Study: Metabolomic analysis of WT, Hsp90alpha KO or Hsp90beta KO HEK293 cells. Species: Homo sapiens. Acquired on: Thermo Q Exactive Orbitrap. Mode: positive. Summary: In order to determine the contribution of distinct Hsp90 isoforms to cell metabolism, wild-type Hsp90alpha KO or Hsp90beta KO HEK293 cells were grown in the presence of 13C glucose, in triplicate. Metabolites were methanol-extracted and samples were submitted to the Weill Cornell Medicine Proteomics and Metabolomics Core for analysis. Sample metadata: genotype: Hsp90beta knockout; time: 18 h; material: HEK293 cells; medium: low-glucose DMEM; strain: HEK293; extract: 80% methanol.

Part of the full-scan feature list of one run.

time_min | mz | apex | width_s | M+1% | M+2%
6.63 | 102.128 | 3.2e6 | 39 | - | -
6.65 | 132.096 | 5.2e5 | 10 | - | -
6.69 | 204.123 | 4.1e7 | 16 | 10 | 18
6.69 | 83.060 | 2.8e6 | 21 | - | -
6.71 | 133.105 | 8.6e6 | 15 | - | -
6.71 | 86.096 | 6.7e6 | 15 | - | -
6.71 | 102.128 | 3.6e6 | 9 | - | -
6.71 | 173.128 | 1.4e6 | 12 | 8 | -
6.71 | 132.106 | 8.1e5 | 15 | - | -
6.71 | 105.042 | 4.9e5 | 16 | - | -
6.71 | 132.108 | 3.8e5 | 12 | - | -
6.73 | 132.097 | 9.2e5 | 12 | - | -
6.73 | 114.091 | 7.1e5 | 7 | - | -
6.73 | 119.089 | 4.9e5 | 5 | - | -
6.73 | 130.086 | 3.9e5 | 18 | - | -
6.75 | 83.060 | 2.7e6 | 22 | - | -
6.75 | 342.169 | 6.8e5 | 13 | 18 | -
6.75 | 133.099 | 4.1e5 | 7 | - | -
6.77 | 176.066 | 6.3e5 | 16 | 8 | -
6.77 | 186.112 | 5.3e5 | 16 | - | -
6.77 | 104.070 | 4.7e5 | 42 | - | -
6.79 | 80.049 | 3.7e5 | 74 | - | -
6.81 | 74.096 | 4.7e5 | 22 | - | -
6.83 | 176.139 | 1.8e6 | 15 | 8 | -
6.83 | 114.091 | 7.4e5 | 15 | - | -
6.83 | 108.081 | 5.3e5 | 66 | - | -
6.85 | 118.086 | 3.4e7 | 15 | 5 | -
6.85 | 235.165 | 4.1e5 | 9 | 12 | -
6.87 | 140.068 | 2.4e6 | 13 | 7 | -
6.91 | 264.081 | 6.9e5 | 18 | 12 | -
6.95 | 124.087 | 6.8e5 | 36 | - | -
6.95 | 137.046 | 4.6e5 | 18 | - | -
6.97 | 74.096 | 4.5e5 | 10 | - | -
6.97 | 299.091 | 4.0e5 | 16 | 14 | -
6.99 | 220.118 | 1.5e7 | 15 | 10 | 1
6.99 | 242.099 | 9.5e6 | 15 | 10 | 1
6.99 | 114.091 | 7.1e5 | 27 | - | -
6.99 | 202.107 | 4.9e5 | 16 | 9 | -
7.01 | 389.159 | 5.0e5 | 15 | 16 | -
7.01 | 373.181 | 3.8e5 | 15 | 23 | 14
7.05 | 248.149 | 4.1e5 | 15 | 12 | -
7.07 | 132.102 | 1.2e8 | 16 | - | -
7.07 | 133.099 | 4.4e5 | 16 | 6 | -
7.07 | 105.042 | 4.3e5 | 72 | - | -
7.07 | 416.260 | 4.1e5 | 12 | 28 | 11
7.09 | 86.096 | 8.2e6 | 13 | 5 | -
7.09 | 342.169 | 7.8e5 | 13 | 16 | -
7.09 | 134.106 | 5.5e5 | 16 | 7 | -
7.09 | 271.096 | 4.2e5 | 16 | 12 | -
7.09 | 255.118 | 4.0e5 | 43 | 13 | -
7.11 | 102.128 | 3.4e6 | 18 | - | -
7.11 | 132.106 | 6.9e5 | 17 | - | -
7.11 | 74.096 | 4.5e5 | 5 | - | -
7.13 | 198.087 | 7.0e5 | 12 | 12 | -
7.13 | 132.098 | 5.8e5 | 7 | - | -
7.20 | 162.076 | 5.1e5 | 12 | 8 | 5
7.22 | 74.096 | 4.8e5 | 10 | - | -
7.26 | 171.076 | 5.2e5 | 15 | 7 | -
7.28 | 178.086 | 6.3e5 | 14 | 11 | -
7.34 | 150.058 | 2.8e6 | 4 | - | -
7.34 | 124.087 | 5.8e5 | 43 | - | -
7.41 | 114.091 | 6.5e5 | 45 | - | -
7.45 | 205.097 | 7.8e6 | 16 | 12 | -
7.45 | 102.128 | 3.4e6 | 18 | - | -
7.45 | 74.096 | 4.5e5 | 16 | - | -
7.47 | 188.070 | 4.6e6 | 14 | 12 | -
7.47 | 83.060 | 2.2e6 | 5 | - | -
7.49 | 249.061 | 4.8e5 | 16 | 14 | -
7.51 | 150.058 | 3.9e7 | 14 | 0 | 5
7.51 | 133.032 | 4.9e6 | 14 | 5 | 5
7.51 | 151.061 | 2.2e6 | 14 | 2 | 5
7.51 | 104.053 | 7.9e5 | 13 | 4 | 5
7.51 | 194.022 | 5.4e5 | 16 | 6 | -
7.55 | 267.058 | 4.0e5 | 10 | 11 | -
7.57 | 83.060 | 2.1e6 | 10 | - | -
7.57 | 74.096 | 4.5e5 | 9 | - | -
7.62 | 165.051 | 1.5e6 | 108 | - | -
7.62 | 141.066 | 1.4e6 | 13 | 7 | -
7.68 | 102.128 | 3.5e6 | 18 | - | -
7.72 | 74.096 | 4.3e5 | 17 | - | -
7.83 | 222.005 | 4.0e5 | 25 | - | -
7.96 | 72.081 | 1.6e6 | 5 | - | -
8.00 | 74.096 | 5.3e5 | 26 | - | -
8.00 | 116.066 | 4.6e5 | 6 | - | -
8.02 | 312.122 | 4.0e5 | 11 | - | -
8.04 | 118.086 | 3.7e7 | 15 | 0 | -
8.04 | 118.077 | 5.6e6 | 5 | 3 | -
8.04 | 119.089 | 2.1e6 | 15 | 3 | -
8.04 | 116.076 | 7.9e5 | 13 | - | -
8.04 | 108.081 | 6.5e5 | 64 | - | -
8.04 | 117.068 | 3.9e5 | 6 | 10 | -
8.04 | 80.049 | 3.7e5 | 36 | - | -
8.06 | 72.081 | 2.0e6 | 11 | 6 | -
8.08 | 70.065 | 2.5e6 | 7 | - | -
8.08 | 116.075 | 1.3e6 | 15 | 6 | 54
8.10 | 102.128 | 4.4e6 | 13 | - | -
8.12 | 116.070 | 1.7e8 | 15 | 0 | 5
8.12 | 117.074 | 1.2e7 | 15 | 6 | 8
8.12 | 170.092 | 1.8e6 | 18 | 9 | -
8.12 | 138.052 | 1.2e6 | 11 | 8 | 5
8.12 | 368.166 | 9.2e5 | 10 | 28 | 12
8.12 | 384.143 | 7.3e5 | 10 | 25 | 13
8.12 | 310.107 | 5.5e5 | 11 | 17 | 9
8.12 | 192.576 | 4.8e5 | 8 | 24 | -
8.12 | 253.115 | 4.5e5 | 11 | 14 | 11
8.14 | 83.060 | 1.8e6 | 10 | - | -
8.14 | 81.045 | 1.0e6 | 16 | - | -
8.14 | 255.065 | 7.4e5 | 16 | 12 | 5
8.14 | 157.097 | 4.4e5 | 15 | 9 | 4
8.14 | 239.087 | 4.2e5 | 15 | 10 | 13
8.16 | 130.159 | 2.3e6 | 72 | - | -
8.16 | 160.034 | 1.1e6 | 18 | - | -
8.16 | 116.066 | 1.0e6 | 13 | - | -
8.16 | 124.087 | 6.5e5 | 12 | - | -
8.16 | 108.081 | 6.4e5 | 11 | - | -
8.16 | 80.049 | 3.8e5 | 23 | - | -
8.18 | 116.067 | 9.0e5 | 12 | - | -
8.22 | 398.123 | 6.7e5 | 10 | 22 | 12
8.22 | 382.145 | 4.4e5 | 9 | 25 | -
8.26 | 324.086 | 4.4e5 | 12 | 15 | 5
8.30 | 102.128 | 4.2e6 | 28 | - | -
8.32 | 141.066 | 8.8e5 | 17 | 7 | -
8.32 | 174.014 | 5.4e5 | 17 | 6 | -
8.34 | 108.081 | 6.2e5 | 10 | - | -
8.36 | 74.096 | 5.0e5 | 12 | - | -
8.47 | 81.045 | 1.0e6 | 14 | - | -
8.57 | 162.112 | 7.1e7 | 15 | 8 | 1
8.57 | 160.133 | 5.0e6 | 12 | 8 | 1
8.57 | 104.107 | 3.3e6 | 4 | - | -
8.57 | 74.096 | 6.2e5 | 57 | 6 | -
8.57 | 184.094 | 4.8e5 | 15 | 7 | -
8.61 | 81.045 | 1.1e6 | 56 | - | -
8.61 | 189.087 | 3.8e5 | 18 | - | -
8.63 | 104.107 | 1.6e7 | 7 | 0 | -
8.63 | 146.117 | 1.4e7 | 15 | 8 | -
8.63 | 265.111 | 5.1e6 | 12 | 13 | 4
8.63 | 105.110 | 9.2e5 | 7 | 3 | -
8.65 | 211.069 | 4.9e5 | 20 | 8 | -
8.67 | 226.045 | 7.6e5 | 16 | 11 | -
8.69 | 83.060 | 2.3e6 | 47 | - | -
8.69 | 105.042 | 4.8e5 | 33 | 6 | -
8.69 | 147.044 | 4.3e5 | 16 | 12 | -
8.71 | 136.076 | 3.6e6 | 16 | 8 | -
8.71 | 122.081 | 1.3e6 | 18 | 7 | -
8.71 | 144.102 | 9.1e5 | 14 | 8 | -
8.73 | 182.081 | 3.1e7 | 16 | 10 | -
8.73 | 165.054 | 3.2e6 | 16 | 10 | -
8.73 | 86.096 | 2.7e6 | 5 | - | -
8.73 | 165.051 | 1.9e6 | 97 | 11 | -
8.73 | 234.077 | 5.2e5 | 52 | - | -
8.73 | 123.044 | 4.6e5 | 16 | 13 | -
8.75 | 102.128 | 4.1e6 | 9 | - | -
8.75 | 130.159 | 2.4e6 | 78 | - | -
8.75 | 367.081 | 5.0e5 | 12 | 17 | -
8.75 | 80.049 | 3.9e5 | 16 | - | -
8.75 | 140.002 | 3.6e5 | 171 | - | -
8.78 | 206.077 | 9.0e5 | 69 | 4 | 14
8.78 | 100.112 | 7.7e5 | 12 | 7 | -
8.78 | 173.092 | 6.0e5 | 11 | 10 | 5
8.80 | 222.055 | 1.7e6 | 73 | - | -
8.80 | 192.024 | 1.0e6 | 16 | 6 | -
8.82 | 86.096 | 6.1e6 | 13 | 6 | -
8.88 | 181.028 | 3.3e6 | 198 | - | -
8.88 | 241.049 | 6.8e5 | 49 | 9 | -
8.92 | 139.050 | 4.3e5 | 14 | 7 | -
8.94 | 222.005 | 4.0e5 | 42 | 8 | -
8.96 | 170.092 | 1.0e6 | 14 | - | -
8.99 | 102.128 | 4.0e6 | 26 | - | -
9.03 | 157.061 | 5.0e5 | 14 | 7 | -
9.03 | 175.108 | 4.5e5 | 13 | 7 | -
9.20 | 127.050 | 6.9e5 | 13 | 6 | -
9.25 | 385.128 | 2.0e6 | 16 | 15 | 7
9.25 | 407.110 | 4.8e5 | 16 | 16 | 8
9.25 | 390.145 | 4.2e5 | 16 | 21 | 5
9.29 | 104.070 | 1.2e6 | 36 | 4 | -
9.35 | 210.017 | 5.3e5 | 14 | 5 | 5
9.38 | 166.053 | 6.2e6 | 13 | 5 | 4
9.38 | 188.035 | 1.7e6 | 13 | 6 | 4
9.46 | 132.067 | 2.9e6 | 5 | - | -
9.52 | 176.040 | 4.0e5 | 9 | - | -
9.54 | 154.058 | 3.5e6 | 13 | - | -
9.54 | 280.092 | 3.3e6 | 10 | 9 | -
9.56 | 133.074 | 2.6e6 | 5 | - | -
9.56 | 83.060 | 2.1e6 | 21 | - | -
9.56 | 411.161 | 5.2e5 | 9 | 12 | -
9.58 | 132.067 | 4.8e6 | 12 | 6 | -
9.58 | 120.065 | 7.3e5 | 5 | - | -
9.58 | 542.231 | 5.6e5 | 8 | 16 | -
9.60 | 258.110 | 1.9e7 | 17 | 9 | 2
9.62 | 389.179 | 3.0e6 | 13 | 14 | 3
9.62 | 132.081 | 2.1e6 | 25 | - | -
9.62 | 81.045 | 1.1e6 | 67 | - | -
9.62 | 261.120 | 7.8e5 | 18 | - | -
9.62 | 651.317 | 4.9e5 | 11 | 28 | -
9.62 | 520.248 | 4.6e5 | 12 | 24 | -
9.64 | 102.128 | 4.6e6 | 21 | - | -
9.66 | 90.055 | 1.9e6 | 7 | - | -
9.66 | 656.353 | 6.4e5 | 10 | 25 | -
9.68 | 525.284 | 3.5e6 | 11 | 20 | 4
9.68 | 809.405 | 4.1e5 | 12 | 32 | -
9.68 | 787.422 | 3.8e5 | 10 | 44 | -
9.68 | 394.215 | 3.7e5 | 12 | - | -
9.70 | 102.128 | 4.3e6 | 5 | - | -
9.70 | 156.077 | 1.9e6 | 5 | - | -
9.70 | 678.335 | 5.1e5 | 12 | 30 | -
9.70 | 80.049 | 4.8e5 | 75 | - | -
9.72 | 132.071 | 2.9e6 | 19 | - | -
9.72 | 114.066 | 6.9e5 | 30 | - | -
9.72 | 132.088 | 3.8e5 | 8 | - | -
9.74 | 263.146 | 4.0e7 | 16 | 9 | 1
9.74 | 74.060 | 1.4e6 | 6 | - | -
9.74 | 416.197 | 8.9e5 | 17 | 12 | -
9.74 | 547.268 | 4.7e5 | 12 | - | -
9.76 | 285.127 | 1.7e6 | 19 | - | -
9.76 | 264.143 | 7.6e5 | 16 | - | -
9.78 | 132.077 | 3.7e8 | 24 | 0 | -
9.78 | 133.080 | 1.7e7 | 24 | 2 | 1
9.78 | 90.055 | 1.4e7 | 5 | - | -
9.78 | 154.058 | 4.2e6 | 7 | 5 | -
9.78 | 133.074 | 4.1e6 | 6 | - | -
9.78 | 260.135 | 8.5e5 | 12 | 12 | -
9.80 | 136.048 | 1.2e6 | 25 | - | -
9.80 | 145.984 | 4.4e5 | 11 | - | -
9.82 | 129.066 | 1.2e7 | 15 | 5 | -
9.82 | 121.069 | 2.7e6 | 7 | 14 | -
9.82 | 120.061 | 4.7e5 | 7 | - | -
9.82 | 343.164 | 4.3e5 | 15 | - | -
9.82 | 170.032 | 4.0e5 | 12 | - | -
9.84 | 132.067 | 1.7e6 | 13 | - | -
9.84 | 132.085 | 6.2e5 | 23 | - | -
9.84 | 157.073 | 5.9e5 | 6 | - | -
9.84 | 161.092 | 4.3e5 | 14 | - | -
9.86 | 120.065 | 6.7e7 | 14 | 0 | 1
9.86 | 102.055 | 4.1e6 | 13 | 5 | -
9.86 | 74.060 | 2.5e6 | 12 | - | -
9.86 | 164.029 | 1.0e6 | 11 | - | -
9.86 | 146.092 | 8.7e5 | 5 | - | -
9.86 | 287.146 | 5.9e5 | 12 | 6 | -
9.86 | 396.128 | 4.9e5 | 10 | 19 | -
9.86 | 380.151 | 4.4e5 | 10 | 30 | -
9.86 | 110.027 | 4.4e5 | 4 | - | -
9.88 | 121.069 | 2.8e6 | 10 | 14 | -
9.88 | 93.065 | 2.2e6 | 10 | - | -
9.88 | 118.086 | 8.9e5 | 26 | - | -
9.88 | 91.058 | 7.2e5 | 14 | 12 | -
9.88 | 131.082 | 5.4e5 | 16 | - | -
9.88 | 200.040 | 4.2e5 | 10 | - | -
9.90 | 178.058 | 2.7e6 | 11 | 7 | -
9.90 | 110.071 | 1.5e6 | 10 | 8 | -
9.92 | 156.077 | 6.5e7 | 16 | 7 | -
9.94 | 125.071 | 6.0e5 | 34 | - | -
9.94 | 291.021 | 5.9e5 | 8 | - | -
9.94 | 366.115 | 5.3e5 | 10 | 13 | -
9.96 | 93.065 | 1.4e6 | 8 | - | -
9.96 | 132.101 | 9.7e5 | 18 | - | -
9.96 | 74.096 | 6.0e5 | 35 | - | -
9.98 | 146.092 | 2.9e6 | 13 | - | -
9.98 | 269.039 | 2.5e6 | 8 | 8 | -
9.98 | 118.086 | 8.2e5 | 6 | - | -
10.00 | 247.057 | 3.9e6 | 12 | 7 | 2
10.00 | 356.077 | 1.1e6 | 8 | 11 | -
10.00 | 196.073 | 4.8e5 | 13 | - | -
10.02 | 344.088 | 1.3e6 | 8 | 12 | 4
10.04 | 110.027 | 1.1e7 | 13 | 2 | 5
10.04 | 322.106 | 5.4e6 | 14 | 11 | 4
10.04 | 92.016 | 4.5e5 | 14 | - | -
10.06 | 235.041 | 1.1e6 | 12 | - | -
10.12 | 133.080 | 4.6e6 | 7 | - | -
10.12 | 84.044 | 1.0e6 | 4 | - | -
10.12 | 349.117 | 9.7e5 | 6 | 17 | -
10.12 | 485.070 | 7.6e5 | 8 | 18 | 19
10.12 | 229.118 | 6.7e5 | 14 | - | -
10.12 | 610.085 | 5.4e5 | 7 | 18 | 28
10.12 | 132.072 | 4.2e5 | 8 | - | -
10.12 | 735.099 | 4.1e5 | 6 | 18 | -
10.14 | 130.159 | 2.7e6 | 5 | - | -
10.14 | 361.182 | 9.1e5 | 11 | 12 | -
10.14 | 773.076 | 6.0e5 | 18 | - | -
10.14 | 523.047 | 5.2e5 | 21 | - | -
10.14 | 245.080 | 5.2e5 | 13 | - | -
10.14 | 251.123 | 5.1e5 | 14 | - | -
10.14 | 282.118 | 4.5e5 | 22 | - | -
10.14 | 218.102 | 4.0e5 | 9 | - | -
10.14 | 522.120 | 3.9e5 | 7 | 17 | -
10.14 | 495.109 | 3.8e5 | 7 | - | -
10.16 | 102.128 | 5.0e6 | 26 | - | -
10.16 | 147.069 | 1.5e6 | 17 | - | -
10.16 | 288.138 | 1.3e6 | 20 | - | -
10.16 | 501.066 | 1.1e6 | 11 | 14 | 15
10.16 | 102.055 | 9.4e5 | 20 | - | -
10.16 | 215.069 | 5.5e5 | 15 | - | -
10.18 | 126.022 | 7.6e7 | 15 | 2 | 5
10.18 | 251.036 | 4.2e6 | 14 | 4 | 9
10.18 | 143.048 | 2.8e6 | 8 | - | -
10.18 | 626.079 | 9.0e5 | 11 | 17 | 25
10.18 | 376.051 | 7.1e5 | 13 | - | -
10.18 | 127.021 | 6.1e5 | 13 | - | -
10.18 | 88.112 | 4.2e5 | 287 | - | -
10.20 | 167.048 | 5.3e6 | 13 | - | -
10.20 | 130.159 | 2.6e6 | 9 | - | -
10.20 | 518.092 | 3.7e5 | 12 | - | -
10.22 | 132.102 | 9.5e5 | 30 | - | -
10.22 | 785.077 | 6.1e5 | 12 | - | -
10.22 | 783.080 | 5.8e5 | 11 | - | -
10.24 | 84.044 | 4.7e6 | 7 | 5 | -
10.24 | 147.081 | 2.8e6 | 14 | - | -
10.24 | 130.045 | 1.5e6 | 8 | - | -
10.24 | 719.057 | 1.2e6 | 18 | - | -
10.24 | 147.068 | 9.1e5 | 13 | - | -
10.24 | 147.065 | 5.3e5 | 13 | - | -
10.24 | 147.094 | 5.1e5 | 8 | - | -
10.24 | 126.026 | 5.1e5 | 15 | - | -
10.24 | 147.088 | 4.3e5 | 12 | - | -
10.24 | 787.074 | 4.2e5 | 13 | - | -
10.24 | 130.043 | 3.9e5 | 13 | - | -
10.24 | 147.059 | 3.8e5 | 13 | - | -
10.26 | 130.056 | 6.2e5 | 15 | - | -
10.26 | 553.058 | 4.8e5 | 12 | - | -
10.28 | 147.076 | 4.3e8 | 15 | 7 | 1
10.28 | 171.076 | 1.5e7 | 17 | 8 | 1
10.28 | 148.073 | 3.6e6 | 14 | 5 | -
10.28 | 101.071 | 2.4e6 | 17 | 7 | -
10.28 | 83.060 | 2.3e6 | 7 | - | -
10.28 | 131.047 | 6.6e5 | 15 | - | -
10.28 | 707.075 | 6.3e5 | 18 | - | -
10.28 | 444.056 | 6.3e5 | 18 | - | -
10.28 | 398.033 | 4.1e5 | 28 | - | -
10.28 | 552.059 | 4.1e5 | 15 | - | -
10.28 | 192.934 | 3.9e5 | 12 | - | -
10.28 | 554.056 | 3.8e5 | 14 | - | -
10.30 | 130.050 | 2.1e8 | 17 | 5 | 1
10.30 | 713.066 | 6.3e6 | 18 | - | -
10.30 | 715.063 | 5.1e6 | 18 | 8 | 57
10.30 | 340.047 | 1.2e6 | 18 | - | -
10.30 | 108.081 | 7.7e5 | 213 | - | -
10.30 | 446.053 | 7.7e5 | 15 | - | -
10.30 | 342.044 | 5.6e5 | 19 | - | -
10.30 | 167.679 | 4.5e5 | 9 | - | -
10.30 | 293.145 | 4.2e5 | 15 | - | -
10.30 | 499.056 | 4.2e5 | 17 | - | -
10.30 | 115.817 | 3.9e5 | 11 | - | -
10.32 | 711.069 | 5.3e6 | 18 | 12 | -
10.32 | 84.044 | 4.4e6 | 9 | 5 | -
10.32 | 709.072 | 2.7e6 | 18 | - | -
10.32 | 338.050 | 1.7e6 | 18 | - | -
10.32 | 383.121 | 1.0e6 | 17 | 12 | -
10.32 | 147.086 | 5.6e5 | 14 | - | -
10.32 | 721.054 | 4.8e5 | 18 | - | -
10.32 | 448.050 | 4.2e5 | 17 | - | -
10.34 | 118.086 | 2.2e6 | 13 | - | -
10.34 | 104.070 | 1.9e6 | 24 | - | -
10.36 | 336.053 | 7.6e5 | 19 | - | -
10.36 | 714.064 | 6.3e5 | 18 | - | -
10.36 | 179.040 | 6.1e5 | 18 | - | -
10.38 | 90.055 | 7.6e6 | 18 | - | -
10.38 | 177.043 | 6.2e5 | 20 | - | -
10.38 | 380.112 | 4.9e5 | 19 | - | -
10.38 | 285.047 | 3.8e5 | 19 | - | -
10.44 | 76.039 | 6.7e6 | 4 | - | -
10.44 | 118.086 | 1.9e6 | 8 | - | -
10.44 | 117.066 | 5.8e5 | 4 | - | -
10.44 | 178.071 | 4.3e5 | 19 | - | -
10.44 | 333.086 | 4.2e5 | 14 | 17 | -
10.48 | 148.004 | 1.6e6 | 15 | - | -
10.48 | 169.986 | 7.0e5 | 11 | - | -
10.50 | 76.039 | 2.9e7 | 5 | 4 | 6
10.50 | 169.058 | 1.4e6 | 11 | - | -
10.50 | 201.054 | 1.1e6 | 10 | 5 | -
10.52 | 170.057 | 3.9e7 | 14 | 5 | 1
10.52 | 133.061 | 7.2e6 | 11 | 5 | 4
10.52 | 131.053 | 4.0e6 | 12 | - | -
10.52 | 316.126 | 5.9e5 | 8 | - | -
10.52 | 155.042 | 5.4e5 | 10 | - | -
10.52 | 192.039 | 3.8e5 | 10 | - | -
10.54 | 117.066 | 3.3e6 | 13 | 5 | 5
10.54 | 339.107 | 6.1e5 | 8 | - | -
10.56 | 789.130 | 5.5e5 | 14 | 36 | -
10.58 | 227.113 | 1.4e6 | 14 | 10 | -
10.58 | 248.035 | 1.1e6 | 13 | - | -
10.58 | 132.102 | 8.4e5 | 12 | - | -
10.60 | 106.050 | 7.7e6 | 5 | 10 | -
10.60 | 123.055 | 1.0e6 | 67 | - | -
10.62 | 76.039 | 3.8e7 | 14 | - | -
10.62 | 669.132 | 2.1e6 | 16 | 24 | 14
10.62 | 109.060 | 1.0e6 | 5 | - | -
10.64 | 664.115 | 1.3e7 | 16 | 26 | 13
10.64 | 176.103 | 1.1e6 | 5 | - | -
10.64 | 148.073 | 6.1e5 | 8 | - | -
10.64 | 73.789 | 5.5e5 | 14 | - | -
10.66 | 216.063 | 4.2e6 | 12 | 5 | 1
10.66 | 102.128 | 4.1e6 | 19 | - | -
10.66 | 212.095 | 3.7e6 | 24 | 8 | -
10.66 | 332.561 | 1.5e6 | 14 | 26 | -
10.66 | 81.045 | 9.1e5 | 12 | - | -
10.66 | 323.144 | 8.4e5 | 13 | - | -
10.66 | 150.076 | 3.6e5 | 14 | - | -
10.68 | 315.149 | 3.0e6 | 20 | 6 | -
10.68 | 136.062 | 5.0e5 | 24 | - | -
10.70 | 238.045 | 6.4e5 | 16 | - | -
10.72 | 686.097 | 9.4e5 | 19 | - | -
